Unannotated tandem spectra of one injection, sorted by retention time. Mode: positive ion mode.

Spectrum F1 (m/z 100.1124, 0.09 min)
25-100% | 55.0547 / 83.0836 / 100.1091

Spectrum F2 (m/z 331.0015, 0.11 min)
25-100% | 98.9854 / 150.0280 / 174.9896 / 176.9902 / 252.9935 / 314.1461 / 331.0014
5-25% | 91.0536 / 92.0576 / 149.0217 / 205.0906 / 206.0905 / 210.9759 / 226.9220 / 253.0058 / 254.9929 / 296.2311 / 312.9078
0-5% | 239.0663

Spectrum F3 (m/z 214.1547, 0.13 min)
25-100% | 113.0298 / 127.0808 / 155.0745 / 197.1179
5-25% | 70.0682 / 85.0376 / 102.0912 / 112.9634 / 113.9441 / 140.9962 / 154.0398 / 154.9716 / 155.0944 / 158.0173 / 172.1360 / 172.9795 / 197.0801
0-5% | 71.9395

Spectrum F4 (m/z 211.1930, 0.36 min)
25-100% | 88.1090 / 112.8903
0-5% | 127.0454 / 169.0903

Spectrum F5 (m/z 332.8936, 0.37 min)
25-100% | 136.9399 / 234.9166 / 332.8930

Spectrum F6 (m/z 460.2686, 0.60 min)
25-100% | 119.0854 / 460.2676
5-25% | 74.0994 / 135.0776 / 256.9602 / 387.1738 / 415.1937 / 415.2221
0-5% | 263.1270 / 415.2124

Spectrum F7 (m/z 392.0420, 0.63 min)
25-100% | 149.0279 / 271.9395 / 376.2627
5-25% | 98.9771 / 376.2451

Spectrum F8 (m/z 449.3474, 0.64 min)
25-100% | 449.3452
5-25% | 74.0971 / 376.2619

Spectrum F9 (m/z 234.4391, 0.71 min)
25-100% | 86.0978 / 173.0777 / 217.1070
5-25% | 111.0445 / 113.9510 / 155.0737 / 217.1569

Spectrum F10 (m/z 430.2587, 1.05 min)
25-100% | 88.1122 / 247.9267
5-25% | 84.0911 / 102.1259 / 102.1331 / 115.0917 / 247.8875 / 247.9464 / 256.9634 / 309.9140 / 326.0138 / 342.0382 / 412.2996 / 413.3004
0-5% | 309.9016

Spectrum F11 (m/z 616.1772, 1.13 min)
25-100% | 616.1736
5-25% | 557.1618
0-5% | 498.1468 / 599.4418

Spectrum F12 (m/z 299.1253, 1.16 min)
25-100% | 130.9379 / 186.9987 / 243.0592 / 299.1281
5-25% | 96.9515 / 153.0077
0-5% | 257.1521

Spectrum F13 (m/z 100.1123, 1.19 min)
25-100% | 55.0577 / 83.0876 / 100.1137
5-25% | 58.0675

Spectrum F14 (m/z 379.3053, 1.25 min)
25-100% | 214.9540 / 258.9448
5-25% | 154.9307 / 172.9411 / 196.9376 / 256.9583 / 318.9915
0-5% | 214.9857 / 256.9916 / 319.0091

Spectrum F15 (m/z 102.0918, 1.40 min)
25-100% | 60.0475 / 102.0929
5-25% | 60.0835

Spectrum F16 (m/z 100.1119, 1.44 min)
25-100% | 55.0580 / 83.0877 / 100.1137
5-25% | 53.0416 / 58.0695

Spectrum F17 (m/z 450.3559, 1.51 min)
25-100% | 450.3579
5-25% | 349.1655 / 433.2087
0-5% | 60.0678 / 81.0676 / 85.0371 / 102.1270 / 109.1067 / 239.1593 / 321.0218 / 349.1899 / 391.2881 / 433.1920

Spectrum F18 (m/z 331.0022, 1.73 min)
25-100% | 98.9845 / 149.0245 / 176.9895 / 252.9990 / 314.1469 / 331.0055
5-25% | 91.0531 / 92.0566 / 150.0302 / 174.9934 / 205.0888 / 210.9625 / 210.9974 / 229.9292 / 254.9921 / 271.0952 / 271.9447
0-5% | 270.9099 / 314.2249

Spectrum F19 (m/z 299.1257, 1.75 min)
25-100% | 130.9380 / 187.0006 / 243.0634 / 299.1244
5-25% | 57.0723 / 96.9521 / 153.0127 / 180.9791
0-5% | 239.0749 / 257.1205 / 263.2595

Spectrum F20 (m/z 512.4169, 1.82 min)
25-100% | 184.0722 / 185.0772 / 186.0764
5-25% | 125.0000 / 133.0844 / 327.2007 / 494.3474 / 495.3810
0-5% | 86.0989

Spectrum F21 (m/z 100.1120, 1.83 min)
25-100% | 55.0572 / 83.0869 / 100.1140
5-25% | 58.0668

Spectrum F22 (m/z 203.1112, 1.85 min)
25-100% | 82.9991 / 101.0093 / 102.0938 / 143.0243 / 143.0578 / 161.1008
5-25% | 60.0510 / 83.0099 / 98.9767 / 101.9498 / 101.9681 / 102.1078 / 102.9489 / 105.0683 / 142.9815 / 143.0295 / 144.0862 / 175.1078

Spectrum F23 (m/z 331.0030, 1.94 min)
25-100% | 98.9849 / 176.9886 / 252.9985 / 331.0024
5-25% | 80.9777 / 91.0554 / 92.0561 / 149.0222 / 150.0254 / 174.9924 / 205.0886 / 206.0923 / 210.9883 / 229.9305 / 253.0224 / 254.9901 / 255.0024 / 270.9800 / 271.9404 / 272.1324 / 313.1472 / 314.1448 / 314.1641
0-5% | 111.0620 / 167.0334

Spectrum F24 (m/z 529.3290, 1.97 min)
25-100% | 529.3273
5-25% | 104.1075 / 492.3404
0-5% | 86.0943 / 162.9449 / 240.1033 / 240.1150 / 286.9348 / 309.2110 / 316.9367 / 327.2757 / 327.2878 / 346.9598 / 366.1794 / 433.2728 / 445.1904 / 445.2117 / 489.2385 / 490.7917 / 492.2808 / 493.3430 / 499.7797 / 499.8018 / 500.2940

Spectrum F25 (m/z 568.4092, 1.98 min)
25-100% | 510.3538
5-25% | 184.0717 / 492.3434 / 568.4069

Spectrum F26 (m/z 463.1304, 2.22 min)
25-100% | 207.0314 / 223.0638 / 281.0540 / 342.0126 / 371.1003 / 402.9604 / 430.0959 / 446.1142 / 446.1368 / 454.3104
5-25% | 147.0644 / 190.9966 / 213.0543 / 257.0767 / 265.0275 / 296.8754 / 297.0739 / 297.0894 / 340.9352 / 341.0043 / 341.0291 / 341.9236 / 342.9187 / 355.0717 / 380.2441 / 384.2304 / 385.1381 / 402.8783

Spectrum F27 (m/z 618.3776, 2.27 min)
25-100% | 454.2198 / 558.4453 / 618.3768
5-25% | 88.1152 / 498.1478 / 557.4453 / 558.1089 / 559.1684 / 559.1862
0-5% | 362.2443 / 576.4445

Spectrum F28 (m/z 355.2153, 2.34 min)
25-100% | 295.1943
5-25% | 355.2152

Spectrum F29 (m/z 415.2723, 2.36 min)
25-100% | 295.1944
5-25% | 354.9411 / 355.2135
0-5% | 313.2017 / 355.2451

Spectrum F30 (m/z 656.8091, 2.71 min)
25-100% | 581.2399 / 637.3009 / 639.3091 / 640.3102
5-25% | 525.1790 / 582.2411 / 583.2457 / 584.2441 / 638.3071 / 654.3306 / 656.8082
0-5% | 527.1860

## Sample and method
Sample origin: Homo sapiens
Material: plasma
Title: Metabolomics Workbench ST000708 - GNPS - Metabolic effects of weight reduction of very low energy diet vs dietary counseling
